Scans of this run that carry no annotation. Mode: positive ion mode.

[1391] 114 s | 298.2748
136.0604=100, 61.0110=5, 97.0253=4, 145.0320=4
75.0246=3

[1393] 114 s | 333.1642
130.0905=100, 98.9812=67, 138.0527=67, 241.2632=67
84.0480=33, 91.0493=33, 126.0529=33, 144.0639=33
166.0794=33, 168.0683=33, 196.1016=33, 241.2806=33

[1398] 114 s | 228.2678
57.0728=100, 55.0548=67, 67.0523=67, 228.2710=67
117.0519=33, 143.0489=33

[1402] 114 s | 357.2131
263.0118=100, 70.0645=67, 182.0284=67, 198.0431=67
243.0874=67, 273.0953=67, 73.0443=33, 89.0560=33
167.0808=33, 169.1360=33, 182.0170=33, 182.0416=33
198.0510=33, 212.0357=33, 213.0477=33, 238.0809=33
240.0712=33, 249.0500=33

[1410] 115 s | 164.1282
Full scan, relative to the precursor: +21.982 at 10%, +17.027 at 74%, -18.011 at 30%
59.9914=100, 67.0535=50, 70.0645=50, 84.0868=50
88.0681=50, 102.0895=50, 107.0467=50, 107.0714=50
136.0443=50, 146.0766=50, 146.1122=50

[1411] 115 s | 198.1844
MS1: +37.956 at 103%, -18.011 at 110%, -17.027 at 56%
55.0558=100

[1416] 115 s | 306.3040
244.2149=100, 200.2025=50, 244.2303=50

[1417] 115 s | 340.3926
322.2428=100, 136.0673=67, 209.1664=67, 226.1951=67
81.0644=33, 87.0451=33, 96.0811=33, 109.1094=33
114.0881=33, 322.2630=33

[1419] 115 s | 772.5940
772.6006=100, 184.0817=99, 742.5727=6, 60.0796=3
124.9968=3, 631.5127=3, 631.5904=3, 713.4176=3
742.5153=3, 770.1418=3

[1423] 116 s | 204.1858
84.0481=100, 133.0452=100, 133.0549=100, 131.0703=75
43.0184=50, 60.0458=50, 114.0565=50, 130.0763=50
132.0421=50, 162.0694=50, 45.0350=25, 56.0466=25
69.0355=25, 70.0633=25, 79.0589=25, 98.0984=25
108.0463=25, 120.0768=25

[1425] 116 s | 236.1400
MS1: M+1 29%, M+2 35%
236.1421=100, 208.1433=60, 43.0202=20, 45.0350=20
57.0727=20, 72.0795=20, 84.0790=20, 165.0977=20
167.1098=20, 188.1958=20, 209.0688=20, 219.1413=20
221.1115=20

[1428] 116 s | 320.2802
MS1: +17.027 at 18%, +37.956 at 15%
228.2284=100, 86.0972=50, 88.0773=50, 91.0495=25
102.0909=25

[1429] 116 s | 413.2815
310.2557=100, 170.0766=67, 252.2714=67, 256.2643=67
310.2483=67, 310.2706=67, 76.0225=33, 84.0442=33
116.0203=33, 135.1165=33, 152.0692=33, 212.2300=33
228.2305=33, 321.2244=33

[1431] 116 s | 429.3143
162.0407=100, 268.2863=100, 326.2888=100, 326.3142=100
83.0795=50, 283.2453=50, 326.3269=50, 412.2848=50

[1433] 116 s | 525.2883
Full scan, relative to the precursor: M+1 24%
525.2807=100, 184.0683=12

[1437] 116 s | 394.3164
133.0825=100, 394.3153=100, 89.0626=50, 244.2323=50

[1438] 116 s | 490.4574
490.4511=100, 351.3303=60, 351.3118=40, 58.0621=20

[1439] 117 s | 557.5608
284.2868=100, 256.2688=67, 312.3358=67, 228.2305=33

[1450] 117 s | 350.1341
218.0940=100, 244.2103=15, 69.0308=7, 89.0625=7
115.0446=7, 173.0638=7, 218.1148=7, 244.2191=7
288.2549=7, 296.1140=7

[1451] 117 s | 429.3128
326.2989=100, 147.0649=33, 211.1443=33, 256.2868=33
268.3000=33

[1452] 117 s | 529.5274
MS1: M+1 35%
256.2643=100, 284.2867=60, 256.2868=15, 529.5210=15

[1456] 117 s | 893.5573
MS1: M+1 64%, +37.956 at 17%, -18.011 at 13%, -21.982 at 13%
786.6150=100, 786.5834=83, 808.5647=38, 184.0911=12
184.0587=6, 749.5039=6, 786.6662=6, 835.5906=6

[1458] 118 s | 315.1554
130.0586=100

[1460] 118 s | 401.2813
85.0261=100, 240.2605=67, 298.2604=67, 57.0653=33
86.0320=33, 89.0533=33, 240.2235=33, 240.2387=33
281.2150=33, 298.2458=33, 342.2733=33

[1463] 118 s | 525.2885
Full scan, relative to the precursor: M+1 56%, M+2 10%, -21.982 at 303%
525.2838=100, 184.0720=29, 185.0705=10, 185.0781=10

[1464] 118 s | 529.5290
256.2643=100, 284.2867=55, 122.0699=22, 408.2827=11

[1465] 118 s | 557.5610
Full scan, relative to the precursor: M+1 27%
89.0586=100, 133.0840=50, 177.1285=50, 256.2665=50
284.2867=50, 312.3109=50, 338.0772=50, 372.2184=50

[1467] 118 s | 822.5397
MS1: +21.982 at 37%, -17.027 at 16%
184.0739=100, 763.4640=75, 763.4329=38, 763.5106=38
774.5739=38, 774.6247=38, 186.0793=19, 639.4649=19
639.4862=19, 681.5733=19, 763.3902=19, 763.5649=19
774.5934=19, 819.9767=19

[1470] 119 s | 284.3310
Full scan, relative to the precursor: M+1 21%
284.3340=100, 60.0795=7, 57.0727=5, 183.0800=5
211.0748=5, 221.0611=5, 43.0506=2, 95.0822=2
153.0636=2, 154.0719=2, 169.0609=2, 209.0585=2
210.0674=2, 238.0850=2, 239.0595=2

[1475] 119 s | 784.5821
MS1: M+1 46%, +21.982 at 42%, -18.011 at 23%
784.5743=100, 184.0719=57, 725.5157=3, 86.0958=2
725.4211=2

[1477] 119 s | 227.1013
83.0872=100, 41.0371=50, 43.0580=50, 71.0737=50
110.0743=50, 181.0644=50, 199.0705=50

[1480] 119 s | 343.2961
240.2299=100, 99.0526=50

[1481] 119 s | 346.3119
142.1610=100, 298.3039=100, 346.3067=100, 182.0926=50
254.2324=50, 254.2861=50, 269.1015=50

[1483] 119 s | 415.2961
119.0810=100, 89.0612=75, 45.0312=50, 312.2661=50
312.3008=50, 87.0345=25, 133.0807=25, 177.1079=25
254.2861=25, 342.1119=25, 355.1172=25, 398.2593=25

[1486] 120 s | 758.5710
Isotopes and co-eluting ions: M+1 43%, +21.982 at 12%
758.5792=100, 184.0738=91

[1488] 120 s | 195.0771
45.0368=100, 43.0192=33, 89.0545=33, 125.0673=33

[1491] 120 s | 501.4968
256.2686=100, 284.2865=13, 228.2366=10, 242.2443=3
284.3102=3, 380.2534=3, 501.4975=3

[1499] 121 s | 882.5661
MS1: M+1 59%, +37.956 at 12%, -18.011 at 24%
184.0780=100, 772.6205=60, 305.9814=40, 564.3492=40
781.5715=40, 797.5074=40, 797.5312=40, 824.5714=40
536.2917=20, 680.4153=20, 723.4557=20, 752.4430=20
772.5424=20, 781.5007=20, 781.5244=20, 781.5872=20
808.5217=20, 823.4661=20

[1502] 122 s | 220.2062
97.0297=100, 157.0763=100, 185.0707=100, 185.0841=100
159.0975=67, 185.0478=67, 203.0739=67, 43.0534=33
56.0498=33, 72.0796=33, 84.0791=33, 108.0757=33
122.0607=33, 130.0588=33, 131.0559=33, 134.0635=33
146.0681=33, 146.0783=33

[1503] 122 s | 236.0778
86.1012=100, 165.0672=100, 43.0193=50, 98.9815=50
104.0512=50, 107.0453=50, 120.0369=50, 147.0548=50
164.0577=50, 191.0521=50

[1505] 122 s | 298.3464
136.0608=100, 61.0123=5, 75.0248=3, 119.0352=3
145.0323=2

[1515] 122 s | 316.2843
256.0869=100, 60.0415=50, 116.0674=50, 116.0764=50
157.0815=50, 316.2848=50

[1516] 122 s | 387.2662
284.2468=100, 226.2564=55, 370.2261=33, 387.2654=33
69.0729=22, 116.0537=22, 130.0540=22, 162.0266=22
67.0500=11, 67.0569=11, 83.0822=11, 84.0456=11
87.0216=11, 88.0220=11, 95.0768=11, 97.0961=11
101.0345=11, 112.0307=11

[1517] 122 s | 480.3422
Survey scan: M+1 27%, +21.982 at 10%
104.1056=100, 284.2397=20, 339.2749=20

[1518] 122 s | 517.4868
272.2554=100

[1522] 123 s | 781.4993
184.0703=100, 722.4656=88, 722.4883=73, 184.0817=54
598.4625=32, 146.9764=22, 185.0860=22, 597.5209=22
721.4990=22, 721.5217=22, 774.6059=22, 146.9867=11
185.0745=11, 222.0885=11, 526.3058=11, 537.3302=11
575.4832=11, 576.5219=11

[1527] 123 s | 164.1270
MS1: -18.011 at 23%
84.0829=100, 41.0380=50, 65.0402=50, 70.0633=50
84.0739=50, 91.0201=50, 106.0604=50, 119.0229=50
136.0509=50, 146.1140=50

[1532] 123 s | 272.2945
62.0595=100, 230.1346=100, 71.0833=67, 272.2971=67
43.0525=33, 44.0475=33, 57.0643=33, 57.0728=33
69.0671=33, 97.0989=33, 100.0721=33

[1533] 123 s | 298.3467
136.0608=100, 61.0123=6, 75.0236=4, 119.0367=3

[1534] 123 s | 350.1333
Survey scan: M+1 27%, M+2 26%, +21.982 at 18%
218.0963=100, 89.0613=20, 136.0640=20, 200.0773=20
96.0466=10, 136.0788=10, 173.0603=10

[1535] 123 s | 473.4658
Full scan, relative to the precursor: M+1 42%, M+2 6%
228.2349=100, 256.2600=100, 259.1882=33

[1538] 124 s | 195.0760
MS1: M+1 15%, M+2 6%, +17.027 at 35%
45.0369=100, 70.0668=100, 125.0707=100, 121.0242=50
121.1062=50, 122.0358=50, 125.0628=50, 163.0405=50

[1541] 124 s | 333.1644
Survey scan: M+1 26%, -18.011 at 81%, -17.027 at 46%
70.0633=100, 84.0430=100, 98.9898=100, 126.0485=100
138.0480=100, 84.0494=50, 130.0828=50, 130.0956=50
168.0668=50, 196.0882=50, 213.1134=50, 224.0740=50

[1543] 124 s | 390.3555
312.1548=100, 312.1324=67, 188.0764=33, 258.1034=33
292.2868=33, 342.3152=33, 342.3360=33

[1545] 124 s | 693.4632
184.0703=100, 185.0725=16, 693.4601=16

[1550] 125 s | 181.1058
98.9744=100, 122.0746=40, 54.9829=20, 81.0404=20
149.0296=20, 163.0351=20

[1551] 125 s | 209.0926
70.0621=100, 55.0537=50, 57.0717=50, 70.0668=50
84.0391=50, 93.0652=50, 97.0671=50, 107.0816=50
108.0829=50, 123.0438=50, 139.0686=50

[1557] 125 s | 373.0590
270.2257=100, 71.0809=50, 85.0301=50, 130.0475=50
227.1641=50

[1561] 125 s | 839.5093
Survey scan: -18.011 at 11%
754.5218=100, 839.5198=70, 754.5759=28, 781.5712=28
780.4951=14, 780.5383=14, 807.4828=14

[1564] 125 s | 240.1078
139.0869=100, 98.9549=50, 98.9745=50, 98.9871=50
110.0612=50, 124.0529=50, 126.0596=50, 141.0693=50
152.0555=50, 179.0848=50, 204.0785=50, 222.0991=50

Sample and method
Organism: Homo sapiens
MS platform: ABI Sciex 6600 TripleTOF
Sample: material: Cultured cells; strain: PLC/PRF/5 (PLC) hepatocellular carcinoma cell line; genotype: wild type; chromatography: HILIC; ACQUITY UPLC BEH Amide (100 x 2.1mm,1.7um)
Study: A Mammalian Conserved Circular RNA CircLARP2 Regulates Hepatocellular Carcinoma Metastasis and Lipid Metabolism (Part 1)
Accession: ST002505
